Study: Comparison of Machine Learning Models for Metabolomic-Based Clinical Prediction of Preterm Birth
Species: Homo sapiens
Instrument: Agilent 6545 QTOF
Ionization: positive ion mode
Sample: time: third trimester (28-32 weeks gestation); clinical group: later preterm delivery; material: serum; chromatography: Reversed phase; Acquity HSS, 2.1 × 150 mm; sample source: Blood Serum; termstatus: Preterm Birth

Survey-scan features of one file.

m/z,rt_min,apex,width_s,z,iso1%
88.076,2.03,7.9e2,7,-,-
262.127,2.04,1.2e3,12,-,-
122.096,2.05,1.3e3,10,-,-
252.122,2.05,6.1e2,6,-,-
235.136,2.06,9.2e2,15,-,-
188.128,2.06,1.1e3,9,-,-
144.047,2.06,1.1e3,4,-,-
159.065,2.06,7.6e2,5,-,-
130.085,2.07,1.0e3,6,-,-
180.062,2.07,7.9e2,6,-,-
320.095,2.08,7.7e2,7,-,-
158.026,2.10,6.8e2,6,-,-
198.073,2.11,1.1e3,7,-,-
69.494,2.12,6.8e2,15,-,-
90.008,2.13,8.0e2,58,-,-
172.075,2.13,7.1e2,6,-,-
162.091,2.14,1.5e3,6,-,-
187.093,2.14,1.2e3,6,-,-
168.063,2.15,4.3e3,5,-,-
227.052,2.16,2.8e3,6,-,-
171.062,2.16,4.2e3,6,-,-
267.133,2.16,8.0e2,6,-,-
166.047,2.16,7.9e2,12,-,-
167.056,2.17,1.6e3,6,-,-
101.059,2.17,1.0e3,5,-,-
210.073,2.17,7.6e2,6,-,-
191.079,2.18,2.2e3,5,-,-
259.078,2.19,1.0e3,7,-,-
240.083,2.19,1.2e3,7,-,-
186.073,2.19,6.5e2,5,-,-
132.052,2.19,6.3e2,5,-,-
124.028,2.21,4.2e3,6,-,-
98.518,2.21,2.7e3,5,-,-
299.046,2.21,3.5e3,3,1,12
277.065,2.21,2.4e3,4,-,-
136.028,2.21,1.9e3,4,-,-
196.027,2.21,7.2e2,6,-,-
271.048,2.21,7.0e2,4,-,-
56.964,2.21,6.3e2,5,-,-
139.036,2.22,3.2e3,6,-,-
247.048,2.22,3.2e3,5,1,10
212.000,2.22,1.4e3,5,-,-
201.007,2.22,7.5e2,5,-,-
179.029,2.22,6.8e2,6,-,-
275.109,2.23,1.4e3,8,-,-
158.117,2.23,6.2e2,4,-,-
78.003,2.24,6.1e2,5,-,-
204.122,2.25,2.1e3,6,-,-
183.062,2.25,1.0e3,11,-,-
98.059,2.25,9.0e2,5,-,-
120.042,2.26,7.8e2,5,-,-
489.227,2.26,7.3e2,6,-,-
247.128,2.27,2.2e3,5,-,-
204.092,2.28,6.3e2,5,-,-
214.076,2.30,1.1e3,6,-,-
142.976,2.32,8.4e2,45,-,-
217.098,2.32,6.8e2,9,-,-
152.068,2.33,1.5e3,14,-,-
242.099,2.34,1.4e3,7,-,-
334.172,2.34,1.0e3,9,-,-
367.148,2.35,8.0e2,6,-,-
155.067,2.35,6.8e2,7,-,-
305.084,2.35,1.9e3,7,-,-
228.969,2.35,8.5e2,16,-,-
127.038,2.36,1.9e3,5,-,-
81.520,2.36,8.6e2,31,-,-
149.020,2.36,3.3e3,5,-,-
106.004,2.36,9.4e2,99,-,-
164.920,2.37,8.4e2,71,-,-
138.091,2.39,2.6e3,7,-,-
279.100,2.41,8.6e2,6,-,-
275.109,2.42,1.6e3,7,-,-
111.091,2.42,3.1e3,4,-,-
224.125,2.43,1.1e3,8,-,-
94.065,2.43,1.1e3,6,-,-
192.065,2.43,1.7e3,6,-,-
136.075,2.43,1.4e3,5,-,-
223.082,2.43,7.0e2,6,-,-
229.104,2.44,7.6e2,11,-,-
203.146,2.44,6.9e2,6,-,-
287.109,2.44,6.6e2,26,-,-
164.068,2.44,6.1e2,6,-,-
163.034,2.45,3.0e3,4,-,-
211.106,2.46,8.2e2,7,-,-
188.127,2.47,1.2e3,11,-,-
169.047,2.47,2.6e3,6,-,-
226.105,2.48,1.1e3,6,-,-
365.166,2.48,7.0e2,4,-,-
181.058,2.49,6.5e2,8,-,-
212.089,2.49,1.5e3,5,-,-
282.118,2.49,1.2e3,8,-,-
225.123,2.49,1.2e3,7,-,-
215.052,2.49,6.0e2,6,-,-
231.081,2.51,8.3e2,7,-,-
108.052,2.51,6.8e2,7,-,-
172.097,2.51,3.2e3,5,1,11
105.044,2.51,1.2e3,6,-,-
256.115,2.51,9.3e2,10,-,-
86.060,2.51,6.9e2,7,-,-
331.163,2.51,6.2e2,4,-,-
102.046,2.52,3.5e3,6,-,-
118.065,2.52,2.3e3,6,-,-
296.079,2.52,1.1e3,6,-,-
148.075,2.52,9.4e2,6,-,-
369.110,2.52,6.5e2,5,-,-
79.054,2.52,6.0e2,6,-,-
283.164,2.52,2.7e3,6,-,-
119.073,2.52,2.4e3,5,-,-
250.038,2.52,2.4e3,5,-,-
167.067,2.52,1.6e3,12,-,-
350.119,2.52,8.8e2,6,-,-
123.033,2.52,6.7e2,6,-,-
93.070,2.53,3.9e3,6,1,8
105.070,2.53,2.1e3,6,-,-
266.010,2.53,8.5e2,5,-,-
301.999,2.53,7.7e2,6,-,-
328.138,2.53,4.2e3,19,1,16
175.107,2.53,1.7e3,6,-,-
191.079,2.55,1.1e3,7,-,-
280.091,2.55,7.8e2,6,-,-
310.127,2.56,1.6e3,16,-,-
243.083,2.57,3.0e3,8,-,-
98.059,2.57,6.7e2,6,-,-
273.093,2.57,8.6e2,9,-,-
279.130,2.58,7.1e2,7,-,-
87.080,2.59,1.1e3,4,-,-
185.078,2.59,2.7e3,10,-,-
189.043,2.59,2.5e3,5,-,-
118.046,2.59,1.1e3,5,-,-
92.536,2.60,1.0e3,5,-,-
275.109,2.60,9.5e2,6,-,-
229.068,2.61,1.8e3,9,1,17
159.065,2.63,8.5e2,5,-,-
142.938,2.64,7.5e2,58,-,-
203.052,2.65,1.6e3,6,-,-
115.023,2.65,6.5e2,6,-,-
173.080,2.66,3.5e3,7,1,10
239.077,2.66,1.1e3,6,-,-
240.101,2.66,1.1e3,8,-,-
99.043,2.67,6.3e2,8,-,-
90.091,2.67,2.6e3,7,-,-
261.058,2.67,2.0e3,6,-,-
211.057,2.68,1.1e3,11,-,-
204.123,2.68,3.6e3,6,-,-
114.091,2.68,1.8e3,8,-,-
116.071,2.68,8.9e2,14,-,-
125.071,2.70,3.6e3,6,1,8
285.177,2.70,1.1e3,6,-,-
177.948,2.71,8.1e2,19,-,-
231.083,2.72,1.3e3,8,-,-
180.101,2.74,1.2e3,5,-,-
186.956,2.74,9.4e2,56,-,-
90.008,2.74,8.4e2,48,-,-
215.088,2.74,2.1e3,7,-,-
187.094,2.74,1.6e3,6,-,-
326.242,2.74,9.4e2,7,-,-
430.192,2.74,6.8e2,4,-,-
186.073,2.75,9.5e2,5,-,-
240.122,2.76,7.1e2,14,-,-
193.046,2.76,7.6e2,6,-,-
81.520,2.77,9.4e2,16,-,-
194.117,2.77,8.3e2,17,-,-
120.531,2.77,7.7e2,5,-,-
205.044,2.78,1.9e3,5,-,-
295.127,2.78,1.4e3,5,-,-
125.060,2.78,9.6e2,4,-,-
261.120,2.79,1.6e3,17,-,-
334.172,2.80,1.9e3,5,1,16
226.105,2.80,6.5e2,9,-,-
164.068,2.81,1.8e3,5,-,-
158.003,2.81,2.4e3,89,-,-
144.101,2.81,8.2e2,9,-,-
224.125,2.82,2.3e3,5,1,15
307.161,2.82,1.1e3,4,-,-
216.123,2.82,9.3e2,4,-,-
156.138,2.82,6.0e2,4,-,-
321.141,2.83,2.9e3,5,1,14
299.159,2.83,1.4e3,5,-,-
185.041,2.83,8.9e2,6,-,-
240.083,2.83,6.7e2,7,-,-
169.083,2.83,6.9e2,9,-,-
320.157,2.84,3.2e3,5,-,-
218.175,2.84,1.1e3,4,-,-
185.078,2.84,2.2e3,7,-,-
147.053,2.85,4.6e3,5,1,7
104.008,2.85,1.1e3,130,-,-
182.079,2.85,1.0e3,7,-,-
224.090,2.86,9.6e2,7,-,-
171.062,2.86,3.8e3,3,-,-
86.517,2.86,1.1e3,21,-,-
181.094,2.86,6.9e2,15,-,-
221.089,2.86,6.1e2,6,-,-
130.064,2.87,7.7e2,10,-,-
201.073,2.88,2.2e3,5,-,-
123.091,2.88,1.5e3,25,-,-
208.092,2.88,1.4e3,5,-,-
152.107,2.88,6.7e2,5,-,-
133.099,2.88,6.1e2,4,-,-
197.078,2.89,2.8e3,5,-,-
170.078,2.89,1.1e3,7,-,-
